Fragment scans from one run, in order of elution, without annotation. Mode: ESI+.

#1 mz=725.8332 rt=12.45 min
No.	MZ	RA
1	117.091	1
2	157.105	1
3	175.135	1
4	351.227	1
5	371.241	1
6	380.242	3
7	380.751	2
8	389.255	2
9	409.269	2
10	409.772	2
11	438.287	3
12	438.787	1
13	447.290	2
14	467.310	4
15	467.812	1
16	496.327	2
17	496.822	1
18	505.338	2
19	525.351	2
20	525.858	1
21	554.377	2
22	554.879	1
23	555.375	1
24	563.373	2
25	583.394	1
26	612.419	1
27	621.415	2
28	679.461	3
29	685.440	2
30	686.445	1
31	725.833	100

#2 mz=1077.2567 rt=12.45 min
No.	MZ	RA
1	115.075	2
2	117.092	2
3	157.124	3
4	273.190	2
5	505.335	2
6	563.372	3
7	621.428	3
8	679.466	2
9	737.502	4
10	795.537	4
11	853.587	2
12	911.632	3
13	1074.260	2
14	1077.251	100

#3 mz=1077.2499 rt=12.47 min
No.	MZ	RA
1	117.091	2
2	186.123	2
3	233.178	2
4	244.162	1
5	389.248	2
6	447.294	1
7	563.372	2
8	621.419	3
9	679.456	2
10	737.500	3
11	795.538	2
12	853.592	2
13	911.619	1
14	969.674	3
15	1074.771	2
16	1075.728	3
17	1077.252	100

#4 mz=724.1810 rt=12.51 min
No.	MZ	RA
1	117.095	30
2	186.123	33
3	380.248	91
4	389.248	52
5	409.268	83
6	409.766	51
7	438.290	100
8	438.790	29
9	447.295	44
10	467.311	90
11	467.813	80
12	468.314	27
13	496.328	81
14	505.343	62
15	525.351	56
16	525.857	36
17	551.338	43
18	554.379	36
19	554.876	33
20	563.376	51
21	583.392	32
22	607.403	28
23	621.412	43
24	679.461	59
25	680.459	31
26	685.449	41
27	722.485	32

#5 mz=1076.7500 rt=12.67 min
No.	MZ	RA
1	117.090	3
2	447.305	3
3	737.505	3
4	738.517	3
5	853.591	3
6	911.630	3
7	1076.754	100

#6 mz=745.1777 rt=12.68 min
No.	MZ	RA
1	496.328	6
2	725.498	13
3	725.849	10
4	726.174	15
5	726.484	5
6	745.181	100

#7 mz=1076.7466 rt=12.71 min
No.	MZ	RA
1	679.467	3
2	795.550	4
3	1074.771	5
4	1076.755	100

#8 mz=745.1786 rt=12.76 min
No.	MZ	RA
1	380.244	6
2	409.272	4
3	438.294	5
4	447.293	2
5	467.304	2
6	525.355	3
7	554.875	2
8	745.181	100

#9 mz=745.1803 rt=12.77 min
No.	MZ	RA
1	157.102	2
2	380.244	3
3	409.768	2
4	438.287	3
5	438.794	3
6	496.338	2
7	496.839	2
8	505.334	3
9	583.392	3
10	725.502	2
11	725.836	2
12	737.509	4
13	745.178	100

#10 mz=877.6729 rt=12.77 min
No.	MZ	RA
1	309.278	2
2	310.289	2
3	877.678	100

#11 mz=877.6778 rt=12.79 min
No.	MZ	RA
1	309.276	1
2	310.287	2
3	877.676	100

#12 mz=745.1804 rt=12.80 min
No.	MZ	RA
1	157.105	1
2	380.249	3
3	380.750	1
4	389.267	2
5	409.264	3
6	429.280	2
7	447.299	2
8	467.308	4
9	467.806	1
10	496.334	2
11	496.834	2
12	505.338	3
13	525.351	3
14	525.844	1
15	554.373	2
16	583.379	2
17	583.894	1
18	621.419	2
19	679.466	2
20	737.497	2
21	738.509	1
22	745.179	100

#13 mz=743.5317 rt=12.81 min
No.	MZ	RA
1	175.131	33
2	331.215	41
3	380.245	41
4	409.265	54
5	438.295	43
6	447.292	58
7	467.311	100
8	467.809	69
9	496.335	73
10	554.374	41
11	563.373	68
12	612.922	34
13	621.416	40
14	679.460	59
15	738.512	37
16	740.739	36

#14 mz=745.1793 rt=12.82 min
No.	MZ	RA
1	186.124	1
2	233.177	1
3	313.204	1
4	322.206	1
5	331.221	1
6	351.223	1
7	371.243	1
8	380.244	1
9	389.255	1
10	409.267	3
11	409.769	2
12	429.285	1
13	438.288	3
14	438.793	1
15	447.289	2
16	467.316	2
17	467.815	1
18	496.329	3
19	496.827	1
20	505.352	1
21	525.346	1
22	525.851	2
23	554.385	1
24	554.865	1
25	563.382	1
26	583.391	2
27	621.424	1
28	622.413	1
29	641.949	1
30	670.957	1
31	679.462	2
32	737.517	2
33	745.178	100

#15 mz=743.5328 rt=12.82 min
No.	MZ	RA
1	186.121	58
2	380.241	47
3	380.744	43
4	409.271	42
5	438.287	100
6	447.297	44
7	467.306	97
8	467.814	50
9	468.309	39
10	496.335	62
11	496.844	53
12	505.333	50
13	525.348	73
14	525.849	43
15	563.374	62
16	612.416	40
17	621.418	59
18	680.462	36
19	740.732	50

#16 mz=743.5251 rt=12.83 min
No.	MZ	RA
1	117.090	45
2	175.128	31
3	233.173	33
4	351.226	33
5	380.245	67
6	409.263	31
7	438.284	100
8	438.784	38
9	447.293	49
10	448.292	29
11	467.311	62
12	467.808	62
13	496.334	52
14	496.834	37
15	505.338	31
16	525.352	59
17	525.840	46
18	554.373	90
19	554.868	48
20	599.502	31
21	612.410	30
22	622.440	40
23	641.426	30
24	679.457	43
25	737.496	67
26	739.967	33

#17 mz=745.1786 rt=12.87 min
No.	MZ	RA
1	99.080	1
2	117.091	1
3	186.125	1
4	233.178	1
5	322.203	1
6	331.212	1
7	371.239	1
8	380.243	2
9	389.252	2
10	409.266	1
11	409.773	1
12	429.285	1
13	438.287	1
14	438.790	1
15	447.298	1
16	467.307	3
17	467.810	1
18	487.326	1
19	496.329	2
20	496.838	2
21	497.333	1
22	505.336	1
23	525.352	1
24	554.368	1
25	563.378	1
26	583.393	1
27	612.413	1
28	621.415	1
29	679.469	1
30	680.472	1
31	737.501	2
32	745.179	100

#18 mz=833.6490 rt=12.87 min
No.	MZ	RA
1	310.277	1
2	833.651	100

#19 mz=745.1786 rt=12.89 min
No.	MZ	RA
1	117.092	1
2	157.105	1
3	186.120	1
4	351.229	2
5	351.729	1
6	371.242	1
7	380.248	1
8	380.749	1
9	389.252	1
10	409.267	3
11	409.771	2
12	437.282	1
13	438.290	2
14	438.783	1
15	447.291	2
16	467.312	2
17	467.811	1
18	468.316	1
19	496.333	2
20	496.838	1
21	505.333	1
22	525.349	2
23	525.858	1
24	554.372	2
25	554.874	1
26	563.383	1
27	583.388	2
28	621.422	1
29	679.459	1
30	680.460	1
31	737.497	2
32	745.178	100

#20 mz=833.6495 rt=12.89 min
No.	MZ	RA
1	309.275	1
2	744.837	1
3	833.649	100

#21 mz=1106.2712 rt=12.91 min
No.	MZ	RA
1	679.456	3
2	737.513	2
3	795.541	3
4	1103.818	3
5	1106.275	100

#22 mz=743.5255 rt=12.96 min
No.	MZ	RA
1	233.175	20
2	244.163	24
3	313.195	26
4	342.222	28
5	351.227	35
6	380.244	39
7	389.245	48
8	409.266	72
9	409.773	42
10	438.287	100
11	438.786	28
12	439.282	23
13	447.290	54
14	467.306	48
15	496.335	50
16	496.825	22
17	505.336	43
18	506.340	21
19	525.343	70
20	525.851	32
21	554.369	50
22	554.862	20
23	563.377	49
24	583.388	27
25	612.410	43
26	612.928	28
27	621.419	30
28	622.416	22
29	679.466	33
30	737.507	48

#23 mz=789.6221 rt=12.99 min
No.	MZ	RA
1	744.828	2
2	745.507	3
3	787.771	3
4	789.622	100

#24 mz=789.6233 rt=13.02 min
No.	MZ	RA
1	744.851	4
2	745.177	3
3	745.514	2
4	746.185	2
5	787.775	2
6	788.021	3
7	789.622	100

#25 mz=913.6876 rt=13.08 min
No.	MZ	RA
1	135.116	1
2	147.122	1
3	261.220	2
4	317.204	2
5	319.224	7
6	320.228	2
7	335.254	1
8	595.476	2
9	596.475	3
10	597.479	1
11	617.454	2
12	618.449	1
13	633.449	1
14	634.456	1
15	635.468	7
16	636.469	3
17	637.471	1
18	911.560	1
19	911.677	9
20	913.691	100

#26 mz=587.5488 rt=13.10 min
No.	MZ	RA
1	587.450	2
2	587.549	100

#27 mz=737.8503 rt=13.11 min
No.	MZ	RA
1	109.102	3
2	117.090	6
3	121.100	3
4	123.117	3
5	157.121	3
6	161.133	3
7	164.009	4
8	186.124	3
9	263.239	8
10	306.274	4
11	313.200	3
12	337.273	6
13	380.248	7
14	389.247	5
15	409.263	7
16	409.768	4
17	438.289	12
18	447.294	6
19	467.308	12
20	467.811	4
21	496.330	12
22	496.833	4
23	505.337	4
24	525.352	6
25	525.854	4
26	554.376	4
27	563.381	5
28	573.487	5
29	583.387	3
30	595.469	4
31	599.503	100
32	600.507	31
33	601.513	5
34	621.417	3
35	679.470	3
36	693.455	3

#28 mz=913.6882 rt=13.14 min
No.	MZ	RA
1	107.086	1
2	147.117	1
3	261.220	2
4	317.209	2
5	319.224	9
6	320.228	2
7	335.253	1
8	595.469	2
9	596.474	1
10	597.481	1
11	613.480	1
12	617.454	3
13	618.462	1
14	633.454	1
15	634.447	1
16	635.462	10
17	636.470	5
18	637.485	2
19	784.482	1
20	911.677	11
21	913.689	100

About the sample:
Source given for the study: food metagenome
Acquired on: maXis
Extract: ethanol
Material: food and beverage
Method: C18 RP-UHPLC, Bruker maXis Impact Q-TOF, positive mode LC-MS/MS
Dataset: Global Foodomics dataset 3500
Keywords: food
